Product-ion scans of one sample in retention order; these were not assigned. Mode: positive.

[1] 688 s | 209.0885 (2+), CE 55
181.065[10000],153.070[2498],179.086[1641],95.086[1459],120.081[1190],178.078[1151],182.069[939],117.960[934],56.966[786],107.086[784],152.063[743],165.070[724],204.508[696],93.070[643]

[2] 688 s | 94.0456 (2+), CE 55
67.055[10000],91.055[5150],71.030[4461],105.045[3571],68.050[3337],53.039[2474],55.055[2261],134.988[1786],186.694[1772],65.925[1674],68.490[1542],66.049[1525],51.370[1516],65.961[1515]

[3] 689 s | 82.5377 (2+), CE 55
56.050[10000],56.966[2218],55.055[1085],71.030[818],67.043[353],67.511[293],76.516[255],89.523[252],80.058[250],56.609[243],65.754[234],100.025[231],82.538[226],65.782[225]

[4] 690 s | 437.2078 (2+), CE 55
253.075[10000],297.065[6343],271.085[5264],195.013[5059],197.012[4995],241.002[3835],179.086[3254],149.049[3235],279.054[2759],202.105[2634],222.991[2275],304.872[2084],186.008[1984],178.078[1906]

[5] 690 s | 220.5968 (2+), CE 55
196.974[10000],179.086[8271],168.980[7778],140.985[7627],214.985[5444],178.078[4946],186.990[4712],253.075[3159],81.071[3071],171.014[2717],192.033[2700],56.966[2401],271.085[2032],72.938[1929]

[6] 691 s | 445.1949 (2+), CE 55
149.024[10000],105.034[9775],194.974[6899],179.086[5249],238.964[5151],166.979[4250],251.036[3757],212.985[3113],193.994[2783],220.953[2363],159.077[2202],178.078[2156],196.975[1990],182.974[1842]

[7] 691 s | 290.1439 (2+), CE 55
181.035[10000],199.045[8423],57.071[5210],187.024[4868],81.070[3652],105.034[3164],95.086[2605],178.019[2264],260.277[2031],93.070[1968],179.086[1946],107.086[1932],204.051[1838],67.055[1812]

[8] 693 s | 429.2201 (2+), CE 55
187.024[10000],181.035[9961],199.045[7236],178.019[5420],179.086[4485],105.034[3335],187.525[2786],311.040[2529],189.527[2430],180.089[2401],198.532[2373],329.051[1686],255.108[1660],178.520[1512]

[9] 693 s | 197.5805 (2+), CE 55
153.070[10000],152.062[3727],141.070[1926],154.073[1518],169.065[1057],91.055[1018],142.073[663],81.071[602],60.999[551],57.071[521],242.584[501],271.754[501],65.880[500],68.542[481]

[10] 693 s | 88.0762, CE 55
88.076[10000],70.066[177]

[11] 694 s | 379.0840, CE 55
149.023[10000],222.969[5239],178.979[3782],238.964[2213],179.086[1830],204.958[1572],182.974[1359],178.078[1343],72.938[1263],304.875[1241],90.948[1227],196.990[1126],220.954[1116],81.034[1069]

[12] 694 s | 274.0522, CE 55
166.979[10000],184.100[2998],184.990[2495],170.974[1603],194.974[1426],255.174[1120],72.938[1115],152.964[1068],90.948[967],208.006[844],225.127[739],240.151[698],57.071[601],182.974[490]

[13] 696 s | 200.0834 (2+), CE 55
253.075[10000],202.258[9561],179.086[9053],56.966[8784],74.097[7183],178.078[5825],57.071[5522],304.862[5293],271.085[5117],197.012[5029],131.975[4358],304.884[3945],83.086[3328],149.049[3328]

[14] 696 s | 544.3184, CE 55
179.086[10000],178.078[5874],202.225[1655],304.872[1377],180.089[889],165.070[665],191.087[555],202.236[526],109.076[358],95.086[342],74.097[282],105.018[275],321.779[269],424.244[253]

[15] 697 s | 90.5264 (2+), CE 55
113.964[10000],115.965[6528],87.005[3738],131.975[3008],88.005[2404],116.972[2335],133.975[2236],72.938[1823],154.990[1462],97.010[1324],98.513[1204],117.960[1166],108.959[1051],65.039[1013]

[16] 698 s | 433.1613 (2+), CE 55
179.086[10000],178.078[7637],180.089[1495],187.017[1348],353.095[1179],169.006[964],165.070[871],119.086[470],185.001[438],335.084[434],228.043[389],72.082[363],205.028[359],354.098[272]

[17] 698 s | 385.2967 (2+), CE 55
120.058[10000],102.092[3662],81.071[3379],311.294[3196],123.117[2271],179.086[1148],368.352[1117],84.081[983],122.055[965],80.027[910],95.086[836],57.071[748],312.298[738],63.000[648]

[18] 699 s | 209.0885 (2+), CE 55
181.065[10000],153.070[2849],117.960[1410],81.070[1039],179.085[975],123.108[973],182.068[936],178.078[806],93.070[781],152.062[779],95.086[735],120.081[673],55.055[632],118.968[582]

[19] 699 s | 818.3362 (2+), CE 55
179.086[10000],178.078[7114],189.055[5015],180.089[1383],171.044[1120],215.034[1116],207.065[1068],273.043[1054],241.054[896],212.071[797],233.045[673],271.064[613],253.054[599],337.122[377]

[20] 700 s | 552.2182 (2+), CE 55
179.086[10000],178.078[6313],189.055[4924],180.089[1697],207.065[1085],171.044[997],215.034[938],273.044[886],212.071[803],241.054[773],327.078[733],233.045[490],259.064[371],253.054[344]

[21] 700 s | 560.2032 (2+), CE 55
179.086[10000],178.078[7271],353.095[1683],180.089[1429],187.017[1029],169.006[839],165.070[765],185.001[565],205.027[455],335.084[426],228.043[419],239.016[355],354.097[265],268.990[220]

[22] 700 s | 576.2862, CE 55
179.086[10000],178.078[3040],180.089[967],72.082[734],98.061[389],258.265[242],311.911[222],61.038[220],61.015[220],61.081[218],304.865[213],249.166[201]

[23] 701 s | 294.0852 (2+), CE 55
179.086[10000],178.078[5054],180.089[1525],72.082[977],81.070[907],98.061[808],168.009[751],234.092[701],95.086[668],165.070[621],109.102[595],95.050[576],204.030[573],70.066[568]

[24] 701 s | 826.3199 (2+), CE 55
179.086[10000],178.078[7017],353.095[2336],187.017[1020],180.089[934],165.070[739],169.006[661],335.084[546],228.043[489],185.001[424],387.083[376],205.027[367],239.015[355],354.098[307]

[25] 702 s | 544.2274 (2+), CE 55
179.086[10000],178.078[5142],191.088[1898],173.077[1332],180.089[797],202.576[648],165.070[605],304.877[422],255.087[401],192.090[286],196.094[279],214.104[256],174.079[185],77.009[180]

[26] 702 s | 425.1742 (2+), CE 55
179.086[10000],189.055[5801],178.078[5625],180.089[1464],207.066[1326],171.044[1260],215.034[1077],212.071[975],233.045[710],273.043[479],241.054[303],169.029[291],255.033[226],337.124[220]

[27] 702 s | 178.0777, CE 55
178.078[10000],152.062[138],176.062[77]

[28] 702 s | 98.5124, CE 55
55.055[10000],56.014[5454],55.019[897],70.066[721],56.050[471],56.058[450],53.039[430],56.966[429],57.046[318],82.066[271],65.912[237],57.936[226],72.938[226],66.023[220]

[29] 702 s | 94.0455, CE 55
67.055[10000],91.055[6140],71.030[4552],68.050[3815],53.039[3129],77.039[2747]

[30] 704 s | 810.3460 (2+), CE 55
179.086[10000],178.078[7017],191.088[2805],173.077[2158],180.089[1227],255.087[853],165.070[851],196.093[363],192.089[323],214.104[313],174.078[278],171.061[246],273.098[192],177.070[188]

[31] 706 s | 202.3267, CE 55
171.014[10000],121.043[7959],84.960[7036],56.966[6426],68.100[6270],68.097[6118],73.998[5913],104.086[5728],62.965[5410],68.031[5317],73.896[4656]

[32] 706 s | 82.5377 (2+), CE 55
56.050[10000],56.966[966],55.055[567],67.042[371],67.511[295],65.415[194],63.751[191],70.803[170],65.333[161],65.339[156],102.417[153],76.938[152],142.213[151],70.781[149]

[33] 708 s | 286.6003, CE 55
178.078[10000],179.086[7588],189.055[6343],171.044[1523],207.066[1375],180.089[1078],169.029[939],273.044[877],212.071[872],241.054[665],215.034[523],56.966[462],233.044[355],255.033[307]

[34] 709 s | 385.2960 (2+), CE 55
120.058[10000],81.071[3909],311.295[3904],123.117[2649],102.092[2520],84.081[1461],80.027[1273],122.055[1240],57.071[1201],368.353[1031],179.086[964],95.086[850],146.073[649],312.299[641]

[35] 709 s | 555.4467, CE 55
179.086[10000],178.078[6045],95.061[822],112.087[250],177.070[109]

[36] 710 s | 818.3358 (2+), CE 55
179.086[10000],178.078[7197],189.055[5000],180.089[1477],171.044[1235],215.034[1221],207.065[1017],273.043[990],241.054[963],212.071[923],253.054[662],271.064[651],233.045[647],337.123[317]

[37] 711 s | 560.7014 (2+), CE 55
179.086[10000],178.078[6968],180.090[2495],353.095[1305],181.093[1064],187.017[827],165.070[656],169.006[601],228.043[422],185.001[392],205.027[363],182.096[360],354.098[308],335.085[289]

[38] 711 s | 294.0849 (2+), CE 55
179.086[10000],178.078[5249],202.141[2681],180.089[1494],304.862[1416],204.030[1229],202.129[1202],304.883[1195],95.086[1193],81.071[1187],69.071[925],55.055[896],67.055[887],165.070[824]

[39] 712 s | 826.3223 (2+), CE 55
179.086[10000],178.078[6978],353.095[2000],180.089[1040],187.017[1011],165.070[752],169.006[608],335.085[553],185.001[416],228.043[377],205.027[323],354.098[318],387.083[265],239.016[251]

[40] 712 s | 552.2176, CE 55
178.078[10000],179.086[9956],189.055[5386],180.089[2037],171.044[1278],273.043[1194],207.066[1133],241.054[941],327.079[894],212.071[831],215.034[820],255.033[458],291.054[422],169.029[332]

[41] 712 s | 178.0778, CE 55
178.078[10000],152.062[125],176.062[82]

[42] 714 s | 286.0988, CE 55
178.078[10000],179.086[7607],189.055[6768],207.065[1517],171.014[1354],171.044[1229],212.071[936],180.089[919],169.029[845],273.043[793],241.054[671],56.966[627],57.071[483],215.034[404]

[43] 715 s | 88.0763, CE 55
88.076[10000],70.066[255],72.045[60]

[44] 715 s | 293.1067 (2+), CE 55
179.086[10000],178.078[7485],203.071[4839],183.044[1345],221.081[1322],180.089[1141],229.050[1069],226.086[708],241.054[594],273.044[593],201.055[560],185.060[553],247.061[512],56.966[325]

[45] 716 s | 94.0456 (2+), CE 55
67.055[10000],68.050[9341],91.055[8820],53.039[6664],71.030[6310],62.930[5814],121.966[4292],104.265[4288],50.921[4251],105.045[4194],65.764[4060],65.937[4042],79.081[3967],127.332[3936]

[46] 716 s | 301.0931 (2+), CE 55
179.086[10000],178.078[9463],133.101[8315],304.874[5020],131.086[1929],165.070[1805],173.133[1707],180.089[1434],84.081[1407],81.071[1388],105.071[1261],218.046[1222],67.996[1205],95.086[1097]

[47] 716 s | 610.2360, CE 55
167.086[10000],195.081[6797],205.076[756],165.070[662],179.086[647],168.089[610],152.062[507],177.070[493],196.084[409],178.078[407],191.024[257],304.863[238],146.002[237],176.062[176]

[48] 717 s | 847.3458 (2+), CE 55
179.086[10000],178.078[7427],201.032[1698],367.111[1504],180.089[1064],165.070[678],173.001[598],349.100[565],154.990[520],199.017[491],239.015[394],117.959[303],304.866[278],183.022[269]

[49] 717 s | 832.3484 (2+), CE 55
179.086[10000],178.078[7690],203.070[2222],180.089[1615],189.055[844],229.050[814],221.081[571],273.043[483],183.044[478],241.054[477],247.060[429],185.060[353],226.087[326],205.103[321]

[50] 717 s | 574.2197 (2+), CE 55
179.086[10000],178.078[7783],201.032[1750],180.089[1229],367.111[1031],173.001[890],165.070[793],154.990[607],304.866[592],199.017[520],117.959[453],239.015[428],170.985[355],183.022[288]

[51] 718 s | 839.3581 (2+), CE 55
179.086[10000],178.078[7461],203.070[4055],229.050[1948],180.089[1301],221.081[959],183.044[921],247.060[884],185.060[781],351.138[684],226.086[663],273.043[527],241.054[510],252.066[303]

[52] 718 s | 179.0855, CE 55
179.086[10000],177.070[234]

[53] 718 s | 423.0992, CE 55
165.070[10000],179.086[4292],173.001[3486],117.959[3479],201.032[3350],199.017[2878],239.016[2274],170.985[2180],154.990[2161],84.081[1750],178.078[1576],135.969[1459],101.964[1109],152.975[1094]

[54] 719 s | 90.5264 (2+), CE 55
113.964[10000],115.964[8184],131.974[3916],116.972[2856],87.005[2769],88.005[2440],133.975[1953],72.938[1826],117.960[1427],97.010[1298],98.513[1298],154.991[914],57.936[883],156.991[801]

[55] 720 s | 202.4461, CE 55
134.071[10000],131.975[9467],111.969[9426],63.023[8073],156.856[8073],112.131[7849]

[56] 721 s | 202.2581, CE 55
121.043[10000],119.086[8470],61.071[7724],66.013[7518],164.070[7224],105.896[6788],177.017[6042],149.952[5772]

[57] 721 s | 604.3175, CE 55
58.066[10000],179.086[4653],59.061[1989],178.078[1459],194.097[1036],180.089[964],86.097[457],69.071[302],375.760[297],375.723[258],76.874[247],63.961[238],187.013[233],472.569[221]

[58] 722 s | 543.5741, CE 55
179.086[10000],178.078[5264],156.104[2524],369.286[2329],336.112[2314],269.058[2228],304.884[2172],371.233[2069],66.091[1958],371.055[1740]

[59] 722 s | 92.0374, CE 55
52.019[10000],89.002[1521],65.039[1140],59.931[944],60.933[790]

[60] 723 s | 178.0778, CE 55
178.078[10000],152.062[153],176.062[99]

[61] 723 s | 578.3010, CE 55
179.086[10000],178.078[3052],203.797[1429],180.089[1301],304.874[1145],86.097[726],72.082[406],112.076[346],210.148[325],573.611[317],165.070[312],211.925[308],197.247[285],97.066[284]

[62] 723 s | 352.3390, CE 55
180.089[10000],179.086[5498],178.078[4424],179.081[3521],77.042[3147],93.037[2773],91.058[2281],69.071[2206],75.027[1873],79.022[1400],61.011[1176],59.032[1128],167.086[1054],73.048[990]

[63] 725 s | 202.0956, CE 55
145.102[10000],161.083[8606],121.044[8235],162.090[8132],120.056[7995],172.187[7727],55.055[7589],68.058[7548],166.942[7466],100.950[6446]

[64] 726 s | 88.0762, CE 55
88.076[10000],70.066[171],66.099[64],84.866[63],56.050[61],81.114[54],66.019[52],65.951[51]

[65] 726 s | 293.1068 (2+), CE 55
179.086[10000],178.078[7759],203.070[4941],110.060[3606],221.081[1578],183.044[1371],264.269[1274],229.050[1198],180.089[1011],69.071[887],96.045[871],185.060[847],226.086[826],81.071[709]

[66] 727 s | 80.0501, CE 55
80.050[10000],54.035[1921],53.039[564],53.003[371],73.926[298]

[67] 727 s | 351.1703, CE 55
179.086[10000],178.078[6099],69.071[1194],304.871[531],180.089[477],93.037[414],77.042[331],91.058[290],75.027[229],306.279[223],112.076[188],269.909[177],59.032[159],70.074[155]

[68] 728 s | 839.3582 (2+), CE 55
179.086[10000],178.078[7261],203.070[4536],229.050[1948],180.089[1420],221.081[1146],185.060[906],247.060[898],183.044[811],226.087[750],351.138[693],273.044[594],241.054[557],252.066[383]

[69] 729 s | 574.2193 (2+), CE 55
179.086[10000],178.078[5791],180.089[1547],201.032[1281],367.110[687],173.001[553],154.990[520],165.070[442],199.017[401],239.015[370],304.875[302],349.101[287],203.257[269],183.022[258]

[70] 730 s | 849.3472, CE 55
178.078[10000],179.086[9390],180.089[2216],241.016[525],201.032[490],165.070[489],142.016[445],173.001[357],158.011[351],157.027[287],131.995[264],181.092[234],187.015[231],177.070[208]

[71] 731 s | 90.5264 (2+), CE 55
113.964[10000],115.965[9688],131.974[3608],87.005[3567],116.972[3545],72.938[2405],117.960[2260],88.005[2047],133.975[1946],154.990[1820],97.010[1565],99.513[1510],57.936[1293],65.039[1167]

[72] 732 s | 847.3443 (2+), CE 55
179.086[10000],178.078[7573],201.032[1550],367.111[1447],180.089[1078],173.001[787],165.070[746],154.990[597],349.100[526],199.017[437],239.016[332],183.022[301],117.959[282],177.070[249]

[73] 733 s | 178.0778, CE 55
178.078[10000],152.062[146],176.062[94]

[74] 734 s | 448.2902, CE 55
225.091[10000],129.019[3701],179.086[2524],211.076[2477],187.076[1937],139.003[1089],210.068[1052],69.071[1025],105.034[945],238.099[854],57.071[764],205.021[721],171.081[710],157.013[638]

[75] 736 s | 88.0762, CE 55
88.076[10000],70.066[153]

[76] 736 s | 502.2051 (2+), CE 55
179.086[10000],178.078[3940],201.032[456],86.097[395],281.295[364],180.089[344],191.086[290],173.001[261],367.112[209],165.070[196],117.959[179],221.084[167],154.990[156],199.017[139]

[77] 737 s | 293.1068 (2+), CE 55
110.060[10000],179.086[7383],178.078[5859],203.071[3811],95.050[1367],96.045[1327],81.071[1216],98.061[1203],67.055[1149],264.269[1146],221.081[1101],95.086[1067],69.071[1043],151.112[916]

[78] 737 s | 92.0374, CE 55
52.019[10000],65.039[2655],89.003[1838]

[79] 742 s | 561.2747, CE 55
178.078[10000],179.086[5640],193.101[2847],86.097[996],165.070[515],180.089[496],69.071[292],177.070[206],194.105[161],81.071[114],165.077[113],250.217[109],205.076[105]

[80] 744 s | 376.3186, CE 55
179.086[10000],304.867[5840],57.071[5752],111.971[4446],87.873[4404],71.065[4321],66.029[4167]

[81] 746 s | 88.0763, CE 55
88.076[10000],70.066[169],65.975[57]

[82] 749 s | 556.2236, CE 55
179.086[10000],178.078[6133],95.061[892],180.089[695],112.087[381],89.060[143]

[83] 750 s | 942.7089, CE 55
327.078[10000],280.264[9814],383.141[5830],439.204[3887],251.047[1412],495.266[1276],328.081[814],281.267[771],98.061[723],384.144[525],440.206[449],91.055[412],233.036[360],179.086[346]

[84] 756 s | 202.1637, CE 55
161.083[10000],105.071[5737],81.071[4436],134.071[4016]

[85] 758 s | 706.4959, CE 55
327.078[10000],383.141[4231],439.204[2361],57.071[2180],251.047[1523],328.082[872],495.266[743],147.117[468],233.036[435],91.055[384],304.873[378],179.086[363],384.144[289],178.078[251]

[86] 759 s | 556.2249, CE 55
179.086[10000],178.078[6240],95.061[830],180.089[750],112.087[231],177.070[112],304.874[108],69.034[104]

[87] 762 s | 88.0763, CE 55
88.076[10000],70.066[396],74.978[53],64.091[51]

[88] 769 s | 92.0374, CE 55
52.019[10000],89.003[6700],65.039[3383],59.931[3090]

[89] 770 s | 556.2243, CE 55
179.086[10000],178.078[6372],95.061[923],180.089[693],112.087[365],81.071[157],177.070[128],67.055[104]

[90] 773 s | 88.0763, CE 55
88.076[10000],70.066[345],65.925[69],62.948[52]

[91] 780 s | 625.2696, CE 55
179.086[10000],178.078[3792],121.065[3679],304.876[1907],164.071[1073],180.089[996],343.074[456],93.071[336],152.042[285],331.208[282],204.841[276],194.768[253],572.165[249],216.876[247]

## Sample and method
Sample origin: Bacteroides fragilis
Mass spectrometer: Thermo Q-Exactive HF
Strain: ATCC 25285
Treatment: 13C-labelled inulin tracer
Material: microbial cells
Method: Fmoc-derivatization-LC-HRMS
Time: 24 h
Title: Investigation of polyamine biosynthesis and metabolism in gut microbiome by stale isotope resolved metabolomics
